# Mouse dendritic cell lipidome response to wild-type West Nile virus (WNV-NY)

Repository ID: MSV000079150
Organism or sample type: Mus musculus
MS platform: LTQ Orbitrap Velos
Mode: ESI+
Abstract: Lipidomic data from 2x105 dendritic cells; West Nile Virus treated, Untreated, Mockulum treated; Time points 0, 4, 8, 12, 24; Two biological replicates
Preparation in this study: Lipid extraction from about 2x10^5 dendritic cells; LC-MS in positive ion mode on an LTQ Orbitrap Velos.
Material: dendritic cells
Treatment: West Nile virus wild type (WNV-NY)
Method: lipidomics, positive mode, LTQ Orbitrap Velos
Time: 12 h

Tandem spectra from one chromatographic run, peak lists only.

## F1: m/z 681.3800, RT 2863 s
strong (>30%): 622.323
medium (5-30%): 302.275 397.319 420.452 557.451 621.594 639.333 663.506 664.543
weak (<5%): 329.065 363.775 431.495 487.181 507.556 552.370 554.090 561.258 579.706 597.294 625.407 627.008 646.261

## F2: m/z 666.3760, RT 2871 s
strong (>30%): 509.190 621.317
medium (5-30%): 223.054 271.208 279.117 335.180 433.158 453.127 565.253
weak (<5%): 215.145

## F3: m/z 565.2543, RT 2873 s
strong (>30%): 509.224
medium (5-30%): 271.188 279.145 335.199 453.175 565.251
weak (<5%): 215.085 241.193 281.313 309.356

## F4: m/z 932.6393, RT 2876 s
strong (>30%): 621.290
weak (<5%): 313.241 553.356 738.773 742.446 798.098 886.841

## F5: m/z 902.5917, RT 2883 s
strong (>30%): 603.682
medium (5-30%): 415.306 601.398 605.874 621.588 732.741 755.393 770.794 804.525 842.531 843.688 866.854 885.929
weak (<5%): 316.295 565.190 593.527 643.417 734.506 789.079 806.730 818.303 857.626

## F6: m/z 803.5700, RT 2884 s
strong (>30%): 219.103 220.057 786.534
medium (5-30%): 203.128 221.161 729.574 730.521 785.439
weak (<5%): 204.130 255.301 325.346 505.546 510.463 561.397 562.406 617.579

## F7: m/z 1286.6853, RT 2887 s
strong (>30%): 683.459 1250.179
medium (5-30%): 341.062 779.647 870.837 890.494 1079.897 1114.879 1126.773 1205.106 1220.029 1228.566 1265.920 1268.909

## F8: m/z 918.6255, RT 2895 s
strong (>30%): 637.415 918.615
medium (5-30%): 449.217 455.260 486.693 563.667 658.725 670.462 692.617 770.753 777.457 798.632 823.610 837.532 865.781 872.405 874.599 875.884 889.439 900.744 901.524 916.771

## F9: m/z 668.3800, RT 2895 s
strong (>30%): 511.196 623.324
medium (5-30%): 223.054 224.057 272.212 279.118 280.121 281.123 433.159 434.162 435.164 454.130 455.134 510.194 567.260 622.320
weak (<5%): 216.148 271.209 273.214 336.182 453.126 509.191

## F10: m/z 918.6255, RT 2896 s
strong (>30%): 637.417
medium (5-30%): 282.336 283.264 301.761 354.285 460.288 524.911 527.223 614.544 621.486 633.882 770.718 857.730 858.997 860.791 883.706 888.615 891.716 899.555 900.525 901.560 902.439

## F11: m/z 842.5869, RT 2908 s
strong (>30%): 203.802 341.680 415.837 444.929 523.349 556.581 557.531 559.422 561.019 568.962 616.583 657.702 665.894 697.351 701.624 702.662 703.634 782.933 785.439 786.561 787.579 808.321

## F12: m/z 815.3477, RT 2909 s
strong (>30%): 184.075 195.038
medium (5-30%): 116.969
weak (<5%): 185.077 219.177

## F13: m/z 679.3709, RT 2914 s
strong (>30%): 594.380 616.154 623.357 634.730 653.248 661.617
medium (5-30%): 436.328 453.820 490.600 543.661 605.859

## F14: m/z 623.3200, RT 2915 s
strong (>30%): 623.324
medium (5-30%): 433.159 434.162 435.165
weak (<5%): 147.118 148.122 189.166 190.169 239.050 245.000 246.003 279.117 295.113 296.116 321.033 322.034 377.096 378.099 379.101 510.193 566.260 567.260

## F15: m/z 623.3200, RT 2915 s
strong (>30%): 417.185 433.195 434.178 566.337 567.308
medium (5-30%): 223.027 295.075 321.034 336.189 337.273 351.143 352.185 361.123 377.112 378.109 435.179 454.210 509.285 510.251 511.202
weak (<5%): 272.264 279.116

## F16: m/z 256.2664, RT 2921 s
strong (>30%): 88.097 196.221 202.149 210.155 238.269
medium (5-30%): 83.102 97.015 116.154 121.112 130.027 137.079 149.132 153.154 163.127 192.198 198.221 199.141 201.211 207.015 220.017 221.163 228.290

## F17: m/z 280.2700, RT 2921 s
strong (>30%): 245.229 263.240 280.267
medium (5-30%): 95.087 109.102 165.166
weak (<5%): 97.102 114.093 121.103 123.118 128.108 135.118 137.134 142.124 149.134 151.150 156.140 161.134 163.150 170.156 179.181 184.172

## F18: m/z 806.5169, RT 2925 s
strong (>30%): 806.515
medium (5-30%): 184.075 370.177 588.347
weak (<5%): 152.008 219.176 241.159

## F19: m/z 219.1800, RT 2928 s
strong (>30%): 141.059 203.202
medium (5-30%): 121.106 125.154 135.111 137.132 141.907 149.101 158.963 163.190
weak (<5%): 161.136 204.214

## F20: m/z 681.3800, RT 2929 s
strong (>30%): 622.400
medium (5-30%): 195.098 355.375 609.443 621.331 623.259 646.153 663.684 664.582
weak (<5%): 440.352 453.376 459.258 481.197 579.564 592.846 596.482 625.595 628.422 639.516 643.544 647.589 649.801

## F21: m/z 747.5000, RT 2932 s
strong (>30%): 219.116 220.147 730.447
medium (5-30%): 184.079 203.188 221.118 606.619 673.515 674.445 689.488 729.656
weak (<5%): 204.082 205.121 505.106 541.901 561.513 618.508 623.690 691.554 704.521 723.604 738.356

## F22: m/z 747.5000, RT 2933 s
strong (>30%): 219.105 220.110 730.559
medium (5-30%): 184.059 203.174 204.138 221.127 606.691 673.494 674.507 729.737
weak (<5%): 185.079 506.349 562.342 605.568 617.399 618.345 672.673 689.525 728.393

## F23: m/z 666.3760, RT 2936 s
strong (>30%): 509.190 621.317
medium (5-30%): 271.208 279.117 335.181 433.159 453.128 565.254
weak (<5%): 215.145 223.054

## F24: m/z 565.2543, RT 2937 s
strong (>30%): 509.229
medium (5-30%): 271.215 335.149 453.129
weak (<5%): 215.116 241.177 279.141 281.276 510.215

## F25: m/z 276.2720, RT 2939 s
strong (>30%): 258.188 259.206
medium (5-30%): 76.957 123.155 150.139 151.042 169.120 177.230 220.137 220.903 244.195
weak (<5%): 106.016 125.103 190.228 204.203 230.217 233.157 239.188

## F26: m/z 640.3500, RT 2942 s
strong (>30%): 434.161 584.259
medium (5-30%): 91.871 115.077 117.092 133.088 163.059 233.177 369.191 387.199 388.200 433.159 480.732 527.196 528.197 583.254
weak (<5%): 104.970 160.003 229.155 238.210 582.290

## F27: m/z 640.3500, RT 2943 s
strong (>30%): 584.299 623.453
medium (5-30%): 388.232 433.212 434.232 583.356 622.455
weak (<5%): 219.131 387.200 401.688 477.897 507.469 543.107 563.121 577.435 582.486 585.392 605.484 615.455 621.792 624.422 631.010

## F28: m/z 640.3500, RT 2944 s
strong (>30%): 584.335 623.390
medium (5-30%): 220.271 433.302 434.293 512.940 577.631 583.451 622.298 624.172
weak (<5%): 353.243 370.152 376.850 387.246 395.058 468.870 518.739 543.428 582.527 585.524 594.585 605.542

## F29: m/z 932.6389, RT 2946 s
strong (>30%): 287.011 312.357 621.488 646.397 655.613 869.824 876.488 914.662 915.713
medium (5-30%): 292.237 311.233 538.553 665.012 668.700 682.582 704.729 714.697 756.300 788.738 859.720 875.883 888.944

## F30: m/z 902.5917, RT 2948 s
strong (>30%): 603.670 621.333 884.865 885.756
medium (5-30%): 479.283 535.404 547.592 601.606 631.555 638.485 728.859 732.444 780.543 782.559 795.744 816.639 839.613 842.659 844.629 855.521 857.600
weak (<5%): 606.559

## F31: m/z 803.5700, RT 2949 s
strong (>30%): 219.129 220.135 786.604
medium (5-30%): 203.145 221.133 729.609 730.538 785.798
weak (<5%): 204.206 561.642 618.441 747.562 773.557 783.972 784.733

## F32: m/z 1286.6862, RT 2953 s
strong (>30%): 683.343 1068.949
medium (5-30%): 285.317 667.380 681.523 769.449 856.744 954.691 1033.777 1067.905 1115.276 1147.781 1164.964 1201.490 1202.109 1227.233 1272.886
weak (<5%): 685.070

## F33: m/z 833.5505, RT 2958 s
strong (>30%): 163.113 219.176
medium (5-30%): 184.075 362.174
weak (<5%): 107.050 117.092 344.162 380.185 468.217 524.279

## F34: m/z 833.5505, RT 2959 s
strong (>30%): 704.356
medium (5-30%): 219.110 542.317 648.367 686.376 742.403 760.586
weak (<5%): 524.379 592.304 705.142 759.971 798.571 816.629

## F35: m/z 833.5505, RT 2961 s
strong (>30%): 704.432
medium (5-30%): 219.200 542.287 648.352 686.416 703.538 742.523 760.507
weak (<5%): 486.214 524.408 592.246 759.628 798.690

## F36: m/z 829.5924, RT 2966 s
strong (>30%): 219.105
medium (5-30%): 573.601 769.466 770.573 811.488 812.627
weak (<5%): 203.156 219.942 309.023 361.421 386.257 510.345 547.470 560.099 595.523 611.452 644.434 766.694 771.673 784.556 785.947 808.106

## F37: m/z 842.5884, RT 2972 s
strong (>30%): 403.773 528.882 779.894 786.453 787.646 798.598 823.888 824.648 825.553
medium (5-30%): 445.824 455.458 585.308 598.044 598.649 599.638 615.692 624.668 649.537 657.893 666.097 701.486 783.712

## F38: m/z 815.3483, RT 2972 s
strong (>30%): 195.038
medium (5-30%): 116.969 184.075
weak (<5%): 185.079 219.177

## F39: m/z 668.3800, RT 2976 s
strong (>30%): 623.324
medium (5-30%): 280.121 336.184 454.132 455.134 510.194 511.196 567.260 622.320
weak (<5%): 215.146 223.055 224.057 271.209 272.212 279.117 281.124 335.180 337.188 434.162 435.165 509.192 566.257

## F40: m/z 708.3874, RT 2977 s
strong (>30%): 184.075 551.332 621.317
medium (5-30%): 154.818 185.079 186.080 196.855 236.119 253.055 256.816 335.178 364.005 387.720 495.270 509.189 531.141 565.248 607.395 617.738 663.458 667.246

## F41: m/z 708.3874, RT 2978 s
strong (>30%): 621.351 663.531
medium (5-30%): 184.023 667.301 690.672 691.688
weak (<5%): 401.034 607.422 622.261 664.744

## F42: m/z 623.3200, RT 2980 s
strong (>30%): 623.324
medium (5-30%): 433.159 434.162 435.165
weak (<5%): 147.118 148.122 189.166 190.169 223.055 239.050 240.053 245.000 246.004 295.113 296.116 321.031 377.095 378.099 379.103 510.197 566.258 567.259

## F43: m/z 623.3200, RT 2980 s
strong (>30%): 417.203 433.202 434.192 566.348 567.310
medium (5-30%): 272.215 279.135 280.198 335.241 336.220 337.204 352.273 361.124 377.134 378.148 435.216 454.243 509.301 510.268 511.269
weak (<5%): 239.152 351.244

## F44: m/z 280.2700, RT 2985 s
strong (>30%): 245.229 263.240 280.266
medium (5-30%): 95.087 109.102 123.118 165.165
weak (<5%): 97.102 114.092 121.102 128.108 135.118 137.134 142.124 149.134 151.150 156.140 161.134 163.150 170.156 179.181 184.171

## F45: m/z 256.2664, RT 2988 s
strong (>30%): 116.150 228.285 238.295 239.187
medium (5-30%): 74.081 84.103 100.074 111.076 114.072 130.163 142.037 144.153 152.154 160.122 161.208 185.137 210.209 214.172 241.199
weak (<5%): 150.006

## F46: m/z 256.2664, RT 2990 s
strong (>30%): 137.098 186.234 210.186 214.258 220.263 224.200 228.238 238.165 239.168
medium (5-30%): 57.012 111.059 138.005 149.116 154.097 168.017 173.189 180.035 184.184 196.135 198.198 199.222 227.194

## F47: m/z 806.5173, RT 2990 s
strong (>30%): 806.516
medium (5-30%): 152.008 184.075 370.178 588.347
weak (<5%): 219.177 241.159

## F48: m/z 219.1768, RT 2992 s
strong (>30%): 97.134 121.160 137.068 141.008 149.131 159.019 201.206 203.171
medium (5-30%): 178.079

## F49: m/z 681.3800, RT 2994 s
strong (>30%): 622.322
medium (5-30%): 397.225 621.218 623.345 664.362
weak (<5%): 194.994 465.276 487.387 499.536 523.191 573.344 611.452 625.301 629.481 646.371 652.442 663.629

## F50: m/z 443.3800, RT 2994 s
strong (>30%): 387.118
medium (5-30%): 311.085 388.122
weak (<5%): 109.103 163.149 367.150 372.386

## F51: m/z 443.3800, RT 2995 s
strong (>30%): 335.388 387.231 425.390
medium (5-30%): 109.150 191.245 311.343 313.275 314.200 347.332 353.393 370.223 371.274 388.274 411.687 426.362 434.359
weak (<5%): 179.164 243.130 343.323 368.427 369.140 383.366

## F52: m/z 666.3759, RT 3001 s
strong (>30%): 509.190 621.317
medium (5-30%): 271.208 279.117 335.180 433.159 453.128 565.254
weak (<5%): 215.145 223.054

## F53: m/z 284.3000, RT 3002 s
strong (>30%): 249.269 266.264 267.240
medium (5-30%): 88.093 111.137 158.094 178.167 247.227 248.293 256.273
weak (<5%): 95.898 109.125 116.131 123.100 124.111 129.097 137.071 144.128 166.206 193.226 200.200 239.238

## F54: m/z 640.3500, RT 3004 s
strong (>30%): 133.087 177.114 584.258
medium (5-30%): 97.102 117.093 221.141 341.346 371.234 387.198 388.198 433.160 434.161 528.197 583.254 623.520
weak (<5%): 99.118 131.071 152.054 152.996 184.853 341.826 534.787

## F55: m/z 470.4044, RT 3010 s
strong (>30%): 414.107 452.476 453.382
medium (5-30%): 123.040 208.108 217.147 236.244 252.208 339.412 361.994 367.906 375.450 379.114 383.327 410.986 412.240 413.176 415.295 425.423 434.329 435.263 454.129

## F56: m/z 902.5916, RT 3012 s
strong (>30%): 603.536
medium (5-30%): 577.596 604.270 621.461 677.628 702.108 730.069 751.607 820.530 884.412 885.755 886.673
weak (<5%): 229.275 339.411 414.173 443.529 618.270 675.762 707.568 717.769 799.838 846.362

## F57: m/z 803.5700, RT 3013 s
strong (>30%): 219.064 220.113 786.628
medium (5-30%): 203.149 221.137 729.900 730.615 785.769 803.581
weak (<5%): 204.121 511.291 560.376 561.311 562.300 617.615 618.502 673.587 674.476 744.602 747.482 760.274

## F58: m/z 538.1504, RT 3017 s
strong (>30%): 282.282
medium (5-30%): 104.108 149.047 254.251 281.298 283.285 299.065 299.308 301.063 310.313
weak (<5%): 95.086 109.102 253.267 271.277 283.051 300.064 300.312 327.342 332.125 417.037 440.212 482.228

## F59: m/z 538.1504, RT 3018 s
strong (>30%): 281.295 520.640 521.350
medium (5-30%): 253.311 283.201 292.294 299.350 309.373 310.381 423.440 447.514 465.512 477.493 478.415 482.307 505.217 519.521
weak (<5%): 275.252 409.286 448.687 466.494 493.542

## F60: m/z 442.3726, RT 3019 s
strong (>30%): 313.200 369.207 424.502
medium (5-30%): 219.175 219.978 235.263 256.978 274.211 300.367 315.325 368.232 387.226 397.321 425.395
weak (<5%): 253.249 258.288 311.757 318.302 350.337 377.310 383.699 406.326
